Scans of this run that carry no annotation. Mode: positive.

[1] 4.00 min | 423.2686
(405.234,999) (414.686,740) (365.153,418) (363.120,297) (295.220,247) (415.485,212) (378.975,210) (406.255,202) (338.020,196) (171.136,188) (210.213,185) (378.183,182) (293.170,165) (155.091,153) (349.138,149) (382.968,147) (406.913,146) (408.907,143) (325.264,120) (396.901,115) (156.982,114) (261.313,109) (253.204,92) (367.340,92) (241.061,90) (177.182,88) (387.753,86) (125.006,85) (395.038,85) (326.197,84) (142.096,83) (94.960,80) (239.087,76) (345.224,74) (153.126,72) (257.038,70)

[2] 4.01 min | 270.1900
(180.175,999) (253.227,890) (182.087,141) (140.107,80) (181.083,76) (196.102,54) (156.138,51) (155.130,48) (116.107,43) (164.141,37) (154.940,36) (182.045,35) (117.037,33) (217.010,32) (132.089,30)

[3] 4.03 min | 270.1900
(253.230,999) (180.147,346) (252.188,231) (255.209,74) (182.157,38) (196.021,26) (210.133,23) (181.058,22) (195.073,19) (123.037,18) (212.262,17) (237.844,17) (166.114,16) (242.273,13) (123.980,13) (74.055,13)

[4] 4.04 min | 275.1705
(128.953,999) (257.150,422) (185.015,417) (232.235,390) (113.975,386) (224.975,384) (165.833,371) (273.055,368) (151.149,363) (181.076,350) (201.193,323) (139.167,322)

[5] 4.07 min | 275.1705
(58.990,999) (258.127,524) (257.151,321) (233.176,92) (217.193,78) (231.147,71) (216.165,59) (197.164,54) (243.217,52) (177.141,42) (188.969,39) (215.103,34) (247.246,31) (211.143,30) (206.950,29) (240.179,28) (239.179,28) (229.094,27) (150.966,26) (169.953,26) (85.091,26) (140.174,25) (126.080,25) (168.942,23) (139.045,20) (203.046,19) (123.122,17) (171.857,17) (161.014,14) (143.110,13) (57.997,13) (196.115,12) (234.025,12) (126.914,11) (82.086,11) (187.196,11)

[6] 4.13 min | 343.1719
(343.172,999) (255.120,440) (211.094,308) (123.041,244) (269.135,203) (183.062,162) (181.083,157) (195.099,117) (137.057,108) (255.157,90) (197.078,67) (197.115,49) (283.152,42) (237.108,37) (311.145,27) (251.123,26) (139.073,25) (155.068,23) (138.065,22) (165.051,19) (141.024,17) (184.147,16) (283.796,15) (134.090,14) (189.057,13) (174.143,12)

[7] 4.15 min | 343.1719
(255.165,999) (211.073,391) (269.137,386) (195.056,280) (123.035,207) (325.271,189) (283.180,156) (296.266,135) (181.061,132) (183.066,127) (197.086,105) (237.178,102) (137.011,93) (243.066,61) (225.152,58) (251.238,57) (138.126,46) (326.333,46) (193.149,41) (311.294,38) (155.062,37) (180.157,35) (285.229,34) (153.006,34) (290.324,30) (213.135,29) (265.259,28) (271.270,27) (334.709,27) (307.314,24) (207.266,23) (139.077,22) (313.223,22) (309.372,21) (295.246,20) (270.133,18)

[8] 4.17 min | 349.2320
(331.318,999) (340.988,487) (332.279,222) (289.136,217) (303.380,199) (233.167,190) (167.034,143) (305.086,142) (291.162,140) (286.026,84) (275.207,79) (243.284,72) (257.909,70) (149.000,70) (308.220,68) (207.073,67) (257.104,59) (224.165,56) (251.207,55) (211.141,54) (271.067,49) (139.143,49) (165.030,48) (199.188,47) (285.101,46) (264.037,46) (123.000,42) (307.252,39) (112.976,39) (202.199,39) (275.865,38) (301.041,38) (128.990,37) (274.077,36) (192.237,35) (210.136,34)

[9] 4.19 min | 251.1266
(251.125,999) (233.117,879) (205.122,553) (149.059,315) (193.083,235) (123.080,63) (167.106,37) (209.117,29) (241.988,27) (178.086,27) (125.059,25) (191.106,18) (233.149,18) (117.090,16) (129.054,16) (123.117,15) (193.122,15) (121.101,14) (111.044,14) (163.111,14) (133.101,13) (187.149,13) (150.056,13) (219.184,12) (191.144,12) (135.081,11) (137.096,10) (149.096,10) (173.096,10) (109.065,9) (223.976,9)

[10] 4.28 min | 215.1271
(215.131,999) (123.117,213) (187.075,150) (138.127,149) (159.080,110) (126.091,95) (187.112,92) (123.080,84) (156.138,84) (196.899,60)

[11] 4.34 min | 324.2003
(184.889,999) (267.120,859) (128.952,622) (276.138,431) (118.977,428) (302.369,395) (218.041,363)

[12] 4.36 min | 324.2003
(306.154,999) (307.319,701) (193.094,524) (289.251,323) (251.195,294) (265.114,290) (237.202,284) (278.226,277) (267.220,255) (207.228,208) (292.268,198) (181.091,180) (204.143,170) (264.089,153) (266.052,151) (137.007,140) (183.086,138) (123.077,130) (288.302,125) (179.147,124) (283.030,124) (163.122,123) (236.176,120) (140.095,114) (173.212,102) (191.025,100) (280.161,90) (293.263,83) (154.095,81) (170.093,73) (249.295,71) (295.153,70) (197.862,70) (112.091,69) (195.137,69) (138.145,67)

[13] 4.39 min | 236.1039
(138.018,999) (158.990,403) (218.122,241) (219.122,107) (173.121,75) (175.937,75) (208.133,71) (178.118,48) (195.063,39) (190.230,36) (139.018,34) (193.057,31) (180.223,30) (217.150,27) (179.126,26) (122.055,25) (123.034,24) (201.168,24) (166.062,23) (126.103,18) (207.098,18) (154.041,17) (168.002,16) (172.130,16) (204.216,15) (147.115,14) (112.150,12) (165.100,12) (113.058,12) (151.174,12) (206.049,10)

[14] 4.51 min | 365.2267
(347.272,999) (307.334,582) (348.239,336) (329.240,298) (305.150,267) (333.263,209) (251.193,186) (277.273,184) (152.038,159) (291.232,156) (330.066,146) (293.173,134) (319.259,131) (308.084,129) (265.100,121) (263.202,116) (247.988,111) (321.240,108) (245.273,105) (237.172,105) (350.367,104) (303.185,104) (334.250,104) (231.258,104) (221.265,102) (243.129,102) (136.922,94) (225.052,91) (98.997,83) (301.154,74) (331.291,72) (167.044,65) (119.075,60) (273.017,60) (157.031,60) (239.249,58)

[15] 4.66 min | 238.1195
(156.093,999) (180.025,359) (220.118,111) (221.082,31) (98.037,28) (196.097,18) (178.068,16) (195.028,12) (179.086,12) (219.174,11) (180.956,11)

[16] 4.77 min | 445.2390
(371.182,999) (429.190,924) (195.015,668) (253.126,609) (313.123,430) (311.190,350) (180.979,269) (385.198,238) (239.151,170) (427.177,159) (255.172,126) (137.019,111) (436.789,106) (237.115,91) (197.098,77) (387.194,75) (183.023,68) (355.101,67) (297.192,56) (287.184,52) (329.298,50) (122.978,47) (325.219,46) (413.244,43) (401.056,43) (269.180,41) (139.050,39) (353.281,39) (140.056,37) (327.358,36) (271.105,35) (307.216,34) (367.245,33) (309.279,32) (267.066,32) (341.067,32)

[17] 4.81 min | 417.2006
(329.205,999) (399.107,454) (343.174,304) (269.116,270) (197.156,191) (195.045,185) (255.154,178) (372.888,175) (385.209,164) (417.204,161) (357.337,138) (400.205,120) (211.095,117) (295.221,113) (381.044,111) (325.085,110) (285.143,106) (123.035,94) (180.951,87) (359.170,75) (218.969,69) (213.062,67) (237.256,67) (314.980,65) (287.040,57) (239.029,56) (402.348,56) (311.132,56) (137.012,54) (387.190,52) (374.211,49) (225.143,47) (204.996,47) (303.914,44) (251.219,42) (323.289,40)

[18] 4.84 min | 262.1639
(128.953,999) (149.059,944) (104.991,690) (240.764,588) (163.917,564) (150.062,526) (120.057,521) (219.778,447)

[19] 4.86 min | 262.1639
(245.028,999) (227.054,964) (244.186,871) (234.147,606) (150.030,230) (113.034,226) (99.088,216) (127.165,215) (185.122,175) (220.238,160) (205.068,149) (246.170,130) (231.266,126) (232.132,122) (217.940,107) (190.997,104) (171.166,96) (203.048,93) (188.170,86) (177.027,85) (219.025,80) (225.896,78) (182.066,76) (110.984,72) (122.965,70) (95.036,70) (190.031,67) (154.190,67) (187.169,63) (149.084,63) (125.918,60) (137.046,59) (122.106,57) (128.949,56) (204.092,53) (186.205,52)

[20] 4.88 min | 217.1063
(172.994,999) (199.062,805) (154.995,706) (175.174,408) (189.105,381) (142.001,362) (161.097,297) (87.069,200) (185.147,174) (175.940,172) (159.089,130) (158.049,88) (200.107,84) (157.142,82) (129.024,80) (111.048,68) (85.038,49) (168.120,44) (147.089,42) (143.099,41) (103.125,35) (127.095,31) (156.119,31) (117.128,31) (170.152,27) (145.145,25) (82.976,22) (173.872,17) (97.112,16) (120.947,15) (60.057,15) (138.137,15) (144.081,13) (134.983,13) (132.948,13) (182.128,13)

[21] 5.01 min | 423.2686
(347.225,999) (405.262,653) (365.139,607) (329.142,279) (414.839,263) (363.088,241) (213.123,197) (391.264,192) (349.217,137) (380.003,110) (251.168,109) (406.137,104) (377.362,101) (235.162,99) (156.878,99) (309.164,96) (181.146,90) (407.162,87) (378.820,85) (122.943,79) (267.154,74) (361.007,71) (253.072,68) (197.085,68) (229.076,65) (307.173,65) (219.179,63) (292.212,59) (183.023,58) (239.128,56) (225.104,55) (323.299,55) (293.086,53) (404.172,52) (175.214,46) (215.107,46)

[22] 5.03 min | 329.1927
(329.193,999) (98.984,548) (255.156,478) (197.115,454) (183.063,160) (139.073,138) (174.992,91) (197.079,77) (226.887,74) (123.041,66) (269.170,62) (255.119,60) (181.083,57) (137.058,48) (118.971,28) (269.134,26) (176.989,25) (298.073,23) (285.019,20) (293.929,19) (304.052,17) (133.055,16)

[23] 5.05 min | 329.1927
(197.073,999) (255.153,767) (252.998,645) (311.135,390) (269.188,385) (250.998,270) (138.972,192) (183.018,180) (123.047,81) (136.998,76) (284.775,71) (211.075,64) (287.349,63) (293.214,62) (174.997,56) (213.037,52) (171.042,46) (295.209,45) (177.008,45) (254.043,41) (312.218,39) (225.202,39) (237.292,37) (181.111,36) (98.993,36) (195.077,36) (283.298,35) (241.158,35) (187.147,32) (207.179,31) (271.211,31) (252.054,29) (196.135,29) (270.086,28) (161.113,28) (141.142,28)

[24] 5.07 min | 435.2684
(417.222,999) (377.080,441) (351.185,427) (389.317,371) (418.276,322) (329.308,278) (322.970,250) (391.144,190) (321.019,189) (379.208,187) (401.306,153) (426.986,143) (315.183,131) (376.010,129) (323.954,125) (373.776,119) (318.022,118) (375.011,117) (210.970,115) (299.264,115) (347.176,98) (290.099,97) (123.052,93) (324.923,93) (381.098,92) (342.095,92) (353.104,91) (300.709,90) (378.372,83) (238.916,83) (319.374,82) (247.161,80) (399.321,78) (343.234,78) (303.185,75) (292.198,72)

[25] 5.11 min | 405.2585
(304.190,999) (360.243,438) (387.116,289) (388.098,183) (347.289,168) (349.208,91) (322.200,83) (321.077,64) (257.147,58) (342.192,57) (359.259,53) (231.084,49) (235.222,39) (319.856,39) (322.984,35) (344.854,34) (254.082,33) (303.278,33) (329.219,32) (293.192,29) (212.174,29) (363.134,28) (331.220,28) (171.007,26) (332.249,26) (361.052,25) (261.081,24) (333.159,23) (378.228,22) (291.152,20) (251.056,19) (122.969,19) (260.198,18) (107.932,17) (306.880,17) (245.074,17)

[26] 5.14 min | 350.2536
(292.221,999) (332.328,618) (333.247,328) (322.300,176) (304.300,175) (266.968,160) (318.209,159) (306.211,156) (274.083,143) (278.320,131) (234.786,126) (309.373,115) (288.333,113) (287.206,112) (307.105,98) (292.842,96) (180.180,94) (259.196,91) (290.337,87) (318.894,81) (222.187,80) (291.073,79) (197.177,77) (182.136,72) (254.265,67) (230.163,65) (179.160,63) (280.224,63) (269.038,61) (314.365,57) (277.109,57) (98.027,56) (113.078,54) (123.013,54) (210.100,50) (162.140,46)

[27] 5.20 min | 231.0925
(213.096,999) (203.117,631) (175.103,592) (173.141,348) (214.199,309) (171.099,282) (185.128,273) (189.173,238) (97.105,182) (187.147,161) (147.074,106) (144.962,101) (190.201,83) (173.989,78) (160.013,75) (163.144,72) (98.110,69) (153.142,66) (84.992,57) (149.133,57) (158.019,56) (93.026,56) (139.002,52) (159.205,50) (146.020,46) (157.094,45) (142.934,42) (135.163,41) (205.046,39) (216.132,38) (170.153,37) (142.095,36) (128.133,36) (123.095,34) (135.851,31) (122.141,30)

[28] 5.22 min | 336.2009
(318.324,999) (319.242,427) (262.309,181) (273.231,169) (300.342,162) (280.201,149) (113.024,136) (167.010,111) (218.019,104) (123.065,101) (308.361,100) (234.172,99) (278.242,97) (276.057,94) (209.262,89) (263.289,81) (95.046,79) (248.241,78) (101.105,69) (190.129,68) (220.108,61) (301.066,57) (246.212,47) (114.103,46) (290.309,41) (293.196,36) (164.182,34) (137.044,33) (255.309,32) (238.126,31) (313.122,30) (217.066,27) (305.939,26) (292.166,24) (165.110,22) (166.201,22)

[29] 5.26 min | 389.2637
(371.221,999) (372.255,381) (329.231,319) (331.130,244) (233.099,209) (311.138,197) (255.151,166) (304.154,149) (269.152,148) (183.179,105) (250.000,105) (241.181,103) (381.242,102) (140.039,95) (353.278,95) (328.296,86) (347.187,75) (358.755,68) (303.145,67) (344.937,66) (380.232,65) (257.218,61) (124.034,60) (308.283,58) (323.198,58) (315.283,58) (169.091,56) (285.261,54) (357.348,53) (273.214,51) (185.055,50) (287.952,49) (123.013,47) (306.950,47) (304.910,43) (277.176,42)

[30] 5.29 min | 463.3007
(446.123,999) (445.345,631) (405.291,351) (171.088,318) (369.316,198) (419.984,163) (403.293,160) (375.011,154) (378.891,146) (351.223,135) (387.339,133) (454.102,118) (172.176,116) (452.270,114) (323.284,112) (343.140,112) (454.794,107) (402.046,102) (371.180,96) (433.685,93) (382.702,90) (156.944,85) (292.182,84) (255.075,76) (195.062,74) (311.303,70) (390.916,69) (428.281,67) (446.799,67) (293.124,64) (226.115,61) (364.438,61) (173.193,60) (335.200,57) (329.221,57) (394.072,55)

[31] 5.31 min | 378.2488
(360.219,999) (292.263,928) (361.255,459) (342.268,181) (334.377,98) (99.093,91) (333.252,81) (278.241,76) (192.033,75) (276.200,72) (316.883,65) (369.238,64) (294.141,61) (336.211,61) (237.193,58) (127.024,53) (227.186,51) (241.161,50) (168.055,47) (101.076,40) (233.143,39) (297.198,38) (318.246,37) (328.099,36) (137.086,35) (171.034,35) (325.332,34) (301.143,32) (343.262,32) (183.093,32) (167.155,32) (320.212,31) (337.189,31) (291.299,30) (287.266,28) (332.230,28)

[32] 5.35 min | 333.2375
(315.179,999) (316.202,389) (128.953,227) (249.135,221) (311.337,145) (164.917,136) (166.985,130) (163.108,129) (141.844,127) (192.162,114) (156.165,114) (143.884,109)

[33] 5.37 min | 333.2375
(315.268,999) (316.229,384) (251.274,298) (287.318,166) (169.009,119) (217.117,117) (207.024,111) (249.057,76) (275.137,71) (163.041,67) (273.150,62) (164.992,56) (270.002,51) (216.266,49) (133.087,48) (219.160,44) (221.215,41) (202.094,41) (255.112,37) (260.287,36) (134.992,36) (301.115,31) (291.262,31) (233.174,31) (173.061,31) (155.043,30) (192.914,29) (277.028,29) (200.162,27) (229.264,26) (151.124,26) (257.136,26) (293.804,22) (153.036,21) (170.953,21) (303.199,20)

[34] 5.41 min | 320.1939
(303.175,999) (302.174,927) (237.069,337) (246.242,208) (285.202,178) (227.052,171) (195.068,142) (125.094,134) (245.121,130) (127.022,125) (97.114,109) (236.211,108) (143.052,96) (99.027,93) (301.293,93) (185.166,92) (157.087,85) (112.957,82) (275.200,82) (279.002,78) (95.026,76) (114.957,57) (221.160,56) (139.011,53) (261.038,51) (263.135,47) (219.246,47) (283.296,46) (267.115,46) (274.222,44) (260.212,43) (235.057,42) (123.028,41) (311.023,41) (232.132,41) (175.159,32)

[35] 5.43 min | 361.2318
(343.201,999) (253.140,268) (301.074,177) (303.201,129) (260.328,121) (265.185,111) (277.308,109) (319.224,105) (251.199,103) (268.255,99) (285.192,88) (197.136,87) (146.970,86) (326.204,84) (116.130,75) (221.220,70) (317.325,68) (92.053,64) (269.277,63) (91.098,60) (167.089,59) (211.126,58) (97.114,54) (325.189,54) (287.176,53) (232.242,49) (334.273,46) (213.189,44) (109.031,40) (273.002,40) (263.157,38) (138.119,34) (98.957,34) (155.183,33) (209.164,33) (249.159,33)

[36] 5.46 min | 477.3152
(460.256,999) (459.192,950) (417.213,368) (468.803,361) (378.405,354) (419.107,277) (403.320,222) (365.259,184) (357.205,164) (401.141,153) (446.275,135) (287.157,125) (271.312,115) (442.260,110) (313.182,100) (291.253,99) (434.477,98) (211.023,96) (253.248,95) (301.244,89) (377.653,89) (269.262,87) (157.042,84) (213.193,79) (283.181,79) (315.181,78) (349.240,74) (247.214,73) (314.218,70) (421.314,69) (325.279,66) (354.350,66) (461.310,63) (163.076,62) (229.140,62) (375.333,61)

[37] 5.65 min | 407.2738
(305.219,999) (389.406,741) (304.194,552) (390.234,398) (292.134,253) (347.149,228) (372.320,226) (349.198,190) (362.234,186) (362.935,168) (371.324,127) (323.160,120) (361.018,117) (319.306,106) (388.732,87) (138.096,78) (235.156,73) (322.231,71) (398.016,65) (291.083,65) (313.230,58) (363.950,57) (263.312,54) (185.124,50) (333.233,49) (237.178,43) (320.217,43) (336.163,43) (181.083,43) (348.241,42) (123.082,42) (307.287,42) (133.091,41) (167.123,39) (252.085,37) (353.407,37)

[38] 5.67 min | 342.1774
(324.263,999) (325.288,651) (307.338,298) (327.200,293) (297.228,262) (300.115,249) (279.288,242) (225.217,238) (197.174,212) (310.260,191) (222.230,190) (284.154,189) (268.213,160) (91.020,148) (294.195,133) (220.226,127) (228.169,120) (242.153,119) (123.081,109) (221.253,108) (139.134,95) (155.001,82) (254.255,82) (251.982,81) (257.108,75) (275.272,75) (251.257,75) (300.910,74) (298.799,71) (100.120,71) (109.058,69) (269.128,68) (83.106,65) (92.026,60) (223.845,60) (326.140,59)

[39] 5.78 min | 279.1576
(279.156,999) (149.060,837) (221.114,174) (149.023,173) (123.080,118) (261.147,112) (135.080,109) (163.075,86) (221.155,85) (163.112,83) (181.086,77) (121.101,73) (137.096,64) (109.101,63) (243.137,62) (261.184,54) (125.096,52) (233.117,52) (139.075,51) (233.151,47) (205.121,47) (203.141,46) (135.117,43) (151.076,43) (95.085,42) (123.116,42) (149.096,41) (153.089,41) (113.059,39) (111.044,38) (173.131,38) (261.109,37) (161.131,36) (177.092,34) (201.046,33) (219.101,31)

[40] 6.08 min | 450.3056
(392.279,999) (432.320,202) (391.298,156) (433.383,89) (390.228,76) (292.257,67) (345.413,47) (438.498,38) (365.163,36) (387.254,31) (311.170,26) (349.049,26) (221.134,25) (283.274,25) (415.301,24) (395.075,22) (366.108,21) (202.956,21) (291.343,20) (428.881,20) (407.153,19) (370.347,18) (420.377,17) (113.031,17) (322.157,16) (122.956,16) (388.160,15) (405.429,15) (155.120,15) (236.146,14) (410.853,14) (336.227,14) (354.425,14) (362.327,13) (369.106,13) (244.108,13)

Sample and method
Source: Homo sapiens
Mass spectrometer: LTQ Orbitrap Velos
Material: Calu-3 2B4 cells
Time: 0 hours
Method: lipidomics, positive mode
Treatment: icMERS-CoV infection
Dataset: Human Calu-3 cell lipidome response to an icMERS coronavirus
Tags: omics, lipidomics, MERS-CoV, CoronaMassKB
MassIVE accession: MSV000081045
